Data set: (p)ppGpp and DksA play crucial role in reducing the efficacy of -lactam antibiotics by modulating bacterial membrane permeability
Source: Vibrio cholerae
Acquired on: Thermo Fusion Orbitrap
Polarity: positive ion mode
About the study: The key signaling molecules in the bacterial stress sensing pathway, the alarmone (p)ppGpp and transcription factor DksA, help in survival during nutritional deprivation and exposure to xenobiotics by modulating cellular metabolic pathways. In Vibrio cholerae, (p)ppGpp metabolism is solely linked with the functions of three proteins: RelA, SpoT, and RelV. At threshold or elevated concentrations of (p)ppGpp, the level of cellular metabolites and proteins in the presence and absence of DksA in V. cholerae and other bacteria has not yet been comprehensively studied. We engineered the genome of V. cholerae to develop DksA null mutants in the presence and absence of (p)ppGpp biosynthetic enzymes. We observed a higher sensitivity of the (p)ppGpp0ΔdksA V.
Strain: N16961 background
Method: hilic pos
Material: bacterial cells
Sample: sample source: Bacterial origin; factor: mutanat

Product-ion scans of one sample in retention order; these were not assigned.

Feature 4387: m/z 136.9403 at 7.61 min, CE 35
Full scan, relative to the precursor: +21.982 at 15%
{"mass_to_charge": [81.070,96.923,112.951],
 "rel_int": [100,66,60]}

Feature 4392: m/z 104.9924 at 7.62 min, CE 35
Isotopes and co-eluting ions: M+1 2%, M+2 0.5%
{"mass_to_charge": [52.778,54.187,59.818,63.526,64.016,73.183,79.727,80.717,90.276,101.268],
 "rel_int": [100,80,84,76,98,75,91,69,82,77]}

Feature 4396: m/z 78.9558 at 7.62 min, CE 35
{"mass_to_charge": [51.492,63.998,70.198,76.286,76.345,78.956],
 "rel_int": [30,100,29,27,29,32]}

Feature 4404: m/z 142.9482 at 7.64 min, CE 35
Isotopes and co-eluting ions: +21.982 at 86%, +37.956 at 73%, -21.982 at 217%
{"mass_to_charge": [59.514,67.652,81.563,81.748,101.427,125.623,126.478,134.111,138.624],
 "rel_int": [85,89,96,86,87,100,94,92,93]}

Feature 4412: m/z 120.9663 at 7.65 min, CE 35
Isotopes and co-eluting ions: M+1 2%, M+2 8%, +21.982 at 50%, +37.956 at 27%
{"mass_to_charge": [54.436,57.548,67.313,68.517,69.297,74.606,81.414],
 "rel_int": [88,100,89,80,86,91,91]}

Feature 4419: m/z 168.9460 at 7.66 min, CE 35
{"mass_to_charge": [57.048,59.062,73.948,96.045,116.909,117.016,128.954],
 "rel_int": [15,13,15,32,16,15,100]}

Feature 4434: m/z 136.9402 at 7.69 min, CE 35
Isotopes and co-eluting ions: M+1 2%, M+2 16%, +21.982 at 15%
{"mass_to_charge": [75.900,81.070,100.922],
 "rel_int": [51,100,55]}

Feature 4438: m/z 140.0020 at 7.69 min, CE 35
{"mass_to_charge": [69.034,88.054,90.990],
 "rel_int": [100,61,50]}

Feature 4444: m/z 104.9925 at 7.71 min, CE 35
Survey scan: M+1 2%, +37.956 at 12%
{"mass_to_charge": [51.863,54.337,54.442,55.198,57.927,60.790,63.319,63.392,78.348],
 "rel_int": [89,93,95,95,100,88,90,80,91]}

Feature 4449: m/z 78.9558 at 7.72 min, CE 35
{"mass_to_charge": [54.255,56.769,56.966,57.374,57.821,59.945,63.998,64.815],
 "rel_int": [26,22,24,24,26,27,100,21]}

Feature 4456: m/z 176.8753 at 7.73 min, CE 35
{"mass_to_charge": [57.930,67.087,97.097,98.106,176.876],
 "rel_int": [25,27,29,29,100]}

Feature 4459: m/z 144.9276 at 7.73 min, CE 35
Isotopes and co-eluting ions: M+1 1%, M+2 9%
{"mass_to_charge": [53.184,57.172,71.341,78.600,119.045,129.547,129.823,144.928],
 "rel_int": [17,17,23,16,19,20,17,100]}

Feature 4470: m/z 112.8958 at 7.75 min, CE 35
{"mass_to_charge": [65.449,66.462,66.757,70.065,70.268,74.794,96.121],
 "rel_int": [91,89,90,86,91,99,100]}

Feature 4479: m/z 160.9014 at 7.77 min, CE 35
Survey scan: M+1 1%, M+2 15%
{"mass_to_charge": [67.030,68.997,71.959,92.923,160.902],
 "rel_int": [10,10,11,11,100]}

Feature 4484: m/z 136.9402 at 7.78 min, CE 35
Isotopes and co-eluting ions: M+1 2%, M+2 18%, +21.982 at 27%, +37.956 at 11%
{"mass_to_charge": [81.070,115.952,119.036],
 "rel_int": [100,37,57]}

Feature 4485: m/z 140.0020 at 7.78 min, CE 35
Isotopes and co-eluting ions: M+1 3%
{"mass_to_charge": [68.002,69.034,69.064,92.070],
 "rel_int": [42,100,37,42]}

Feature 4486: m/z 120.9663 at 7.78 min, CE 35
{"mass_to_charge": [61.515,80.050,90.826],
 "rel_int": [100,98,75]}

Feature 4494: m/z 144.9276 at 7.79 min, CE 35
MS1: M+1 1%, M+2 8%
{"mass_to_charge": [63.965,70.023,72.045,89.072,144.928],
 "rel_int": [20,19,26,19,100]}

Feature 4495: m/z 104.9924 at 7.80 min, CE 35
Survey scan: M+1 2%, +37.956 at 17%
{"mass_to_charge": [52.822,57.457,70.198,72.962,77.941,78.809,88.440,92.690,98.449],
 "rel_int": [97,100,81,90,83,86,81,83,78]}

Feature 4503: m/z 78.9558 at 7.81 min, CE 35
{"mass_to_charge": [63.998,65.837,73.541,78.956],
 "rel_int": [100,23,24,26]}

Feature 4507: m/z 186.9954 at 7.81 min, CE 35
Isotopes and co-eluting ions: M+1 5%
{"mass_to_charge": [51.688,82.944,85.406,86.630,86.759,104.993,128.954,144.539,164.699,168.259,173.535],
 "rel_int": [33,32,35,31,28,100,63,28,31,29,49]}

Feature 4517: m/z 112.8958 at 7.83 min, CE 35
{"mass_to_charge": [64.922,70.065,112.896],
 "rel_int": [74,85,100]}

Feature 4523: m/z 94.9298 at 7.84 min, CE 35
{"mass_to_charge": [51.032,60.902,86.070,94.930],
 "rel_int": [86,74,73,100]}

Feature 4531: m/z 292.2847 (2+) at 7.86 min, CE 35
{"mass_to_charge": [57.070,59.050,69.070,71.086,85.102,117.091,135.102,141.164,160.902,176.876,275.259],
 "rel_int": [43,100,3,48,47,19,17,4,5,3,6]}

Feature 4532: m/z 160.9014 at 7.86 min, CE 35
{"mass_to_charge": [59.040,82.005,100.140,160.902],
 "rel_int": [16,17,15,100]}

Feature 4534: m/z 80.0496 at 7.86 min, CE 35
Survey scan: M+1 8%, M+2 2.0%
{"mass_to_charge": [53.039,80.050],
 "rel_int": [8,100]}

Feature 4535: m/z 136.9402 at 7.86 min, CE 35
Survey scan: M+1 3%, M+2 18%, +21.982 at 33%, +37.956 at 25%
{"mass_to_charge": [67.054,79.055,81.070,86.029,117.972,119.036],
 "rel_int": [43,71,100,41,43,73]}

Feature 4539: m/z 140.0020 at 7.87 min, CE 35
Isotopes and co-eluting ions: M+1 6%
{"mass_to_charge": [58.398,64.220,69.034,75.844,81.562],
 "rel_int": [39,38,100,44,35]}

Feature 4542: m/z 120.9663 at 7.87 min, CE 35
{"mass_to_charge": [50.619,86.682,93.597],
 "rel_int": [96,91,100]}

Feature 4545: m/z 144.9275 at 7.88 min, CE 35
{"mass_to_charge": [52.794,57.263,59.203,60.366,62.411,84.651,87.342,129.591,144.928],
 "rel_int": [36,31,28,31,28,32,26,26,100]}
